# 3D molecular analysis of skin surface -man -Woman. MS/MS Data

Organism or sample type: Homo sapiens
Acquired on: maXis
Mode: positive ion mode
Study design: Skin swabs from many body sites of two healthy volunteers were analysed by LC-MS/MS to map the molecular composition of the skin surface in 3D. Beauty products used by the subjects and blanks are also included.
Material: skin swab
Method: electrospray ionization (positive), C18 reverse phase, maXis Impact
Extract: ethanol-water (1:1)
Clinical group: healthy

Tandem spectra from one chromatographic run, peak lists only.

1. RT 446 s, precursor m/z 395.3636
strong (>30%): 395.3645
medium (5-30%): 145.1053 159.1163 95.0578 160.1224 233.2256 130.0811 195.1179 232.1539 202.1698

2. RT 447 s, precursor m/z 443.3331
strong (>30%): 443.3338
medium (5-30%): 441.2856 441.7812 207.0551 440.7944 98.9686 303.1334 421.1853 238.1203 242.9263

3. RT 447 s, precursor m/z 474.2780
strong (>30%): 471.2244 243.0101 329.1420 471.2908 472.3673 410.2006 472.1251 472.2375 449.2379 457.3059

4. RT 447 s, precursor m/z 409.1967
strong (>30%): 409.1980
medium (5-30%): 368.1827 367.2667 310.2999 407.2585 407.3636 109.0644 257.1855 311.1946 407.3034

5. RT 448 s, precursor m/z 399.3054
strong (>30%): 399.3069
medium (5-30%): 259.1362 115.0901 335.0505 397.4185 317.2523 383.2511 162.0548 342.1960 257.1919

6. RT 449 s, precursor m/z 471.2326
strong (>30%): 471.2354
medium (5-30%): 95.0812 235.1109 222.9788 433.2057 200.0924 137.0620 469.3385 144.9336 357.0142

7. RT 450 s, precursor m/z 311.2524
strong (>30%): 296.2666 298.9138 297.3227 204.1984 181.1617 225.0522 188.0901 273.1558 311.2563 309.1337

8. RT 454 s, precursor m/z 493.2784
strong (>30%): 413.3214
medium (5-30%): 415.3285 414.3245 493.2848 210.1168 399.0633 490.3098 347.1589 199.1139 491.3057

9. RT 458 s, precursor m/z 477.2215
strong (>30%): 477.2278
medium (5-30%): 260.2785 133.0882
weak (<5%): 293.1815 198.1687 421.3045 387.7026 440.3148 446.0803 186.9048

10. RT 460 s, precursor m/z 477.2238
strong (>30%): 477.2212
medium (5-30%): 474.3039 133.0883 381.0924 457.3792 135.0055 195.1182 475.3101 328.2117 452.3321

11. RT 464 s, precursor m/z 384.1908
strong (>30%): 384.1915
medium (5-30%): 272.0714 273.0659 176.9911 382.3990 237.8752 321.2002 277.0979 320.0384 382.3172

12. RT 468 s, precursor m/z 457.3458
strong (>30%): 457.3485
medium (5-30%): 381.1548 245.1439 257.0298 180.1590 153.0992 283.2635 359.1656 410.1212 161.0585

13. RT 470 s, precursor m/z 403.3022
strong (>30%): 171.1376
medium (5-30%): 172.1416 101.0607 337.0907 114.8833 169.0641 217.0424 181.1191
weak (<5%): 171.0054 386.3009

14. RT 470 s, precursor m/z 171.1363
strong (>30%): 171.1357 110.4324

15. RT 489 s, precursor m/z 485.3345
strong (>30%): 482.8062 485.3355 482.3066 373.2154 254.1374
medium (5-30%): 452.7982 483.3669 483.3001 276.1561 210.1198

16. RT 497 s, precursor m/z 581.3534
strong (>30%): 581.3557
medium (5-30%): 566.7298 233.1778 579.6670 361.2473 107.9121 294.9330 561.3836 184.8997 298.9973

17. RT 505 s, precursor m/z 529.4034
strong (>30%): 529.4032
medium (5-30%): 382.2505 517.7971
weak (<5%): 490.6929 526.4302 231.0271 372.2192 525.1966 309.1952 518.4495

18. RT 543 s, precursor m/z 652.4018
strong (>30%): 652.4074
medium (5-30%): 650.4331 650.4181 605.7046 610.3768 650.4894 650.7143 175.9522 649.2529 628.3870

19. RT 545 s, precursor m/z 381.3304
strong (>30%): 381.3306
medium (5-30%): 309.9917 223.1781 193.9659 301.2756 226.9372 379.1284 375.9765 379.2660 320.6757

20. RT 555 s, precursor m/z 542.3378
strong (>30%): 542.3405 540.3396 496.8453 227.1983 540.6533 226.9584 135.0031 200.9606 430.9058 270.9696

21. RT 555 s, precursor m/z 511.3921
strong (>30%): 511.3949
medium (5-30%): 509.3224 362.9317 158.9636 466.1207 508.3482 236.8753 182.1625 292.1054 474.8195

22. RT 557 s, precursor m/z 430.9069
strong (>30%): 226.9519 362.9244
medium (5-30%): 226.8773 284.9248 296.8665 227.9534 280.0809 362.8710 307.6833 429.3248

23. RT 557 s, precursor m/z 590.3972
strong (>30%): 590.4005
medium (5-30%): 587.9173 588.4267 571.9998 587.8741 275.1599 587.4211 574.4349 584.1401 286.8801

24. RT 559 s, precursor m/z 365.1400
strong (>30%): 226.9542 158.9620 119.1069 209.9206 224.1098 161.0204 249.9409
medium (5-30%): 363.1290 116.0402 190.9040

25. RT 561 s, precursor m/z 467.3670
strong (>30%): 467.3672 275.0931
medium (5-30%): 429.3686 261.9472 237.0250 237.2886 254.1144 355.4023 453.7671 197.1441

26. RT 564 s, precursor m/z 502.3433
strong (>30%): 502.3403 158.9635 226.9542
medium (5-30%): 227.9608 365.1304 192.1104 491.3573 363.9333 211.0641 434.8935

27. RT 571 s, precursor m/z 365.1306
strong (>30%): 227.9571 233.1338 226.9528 158.9643 240.2252 363.2420 348.1969 275.2082 327.1727 363.2105

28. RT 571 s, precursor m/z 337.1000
strong (>30%): 335.2283 140.0770 138.8289 184.8959 100.0763 335.1134 296.0191 335.1809 321.3234 121.0979

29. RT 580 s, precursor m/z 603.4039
strong (>30%): 600.3816 603.4003 600.8826
medium (5-30%): 601.3914 601.8898 263.1410 377.2747 581.4066 601.0740 227.9610

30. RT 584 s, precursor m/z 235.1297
strong (>30%): 235.1293 233.1039 129.4010
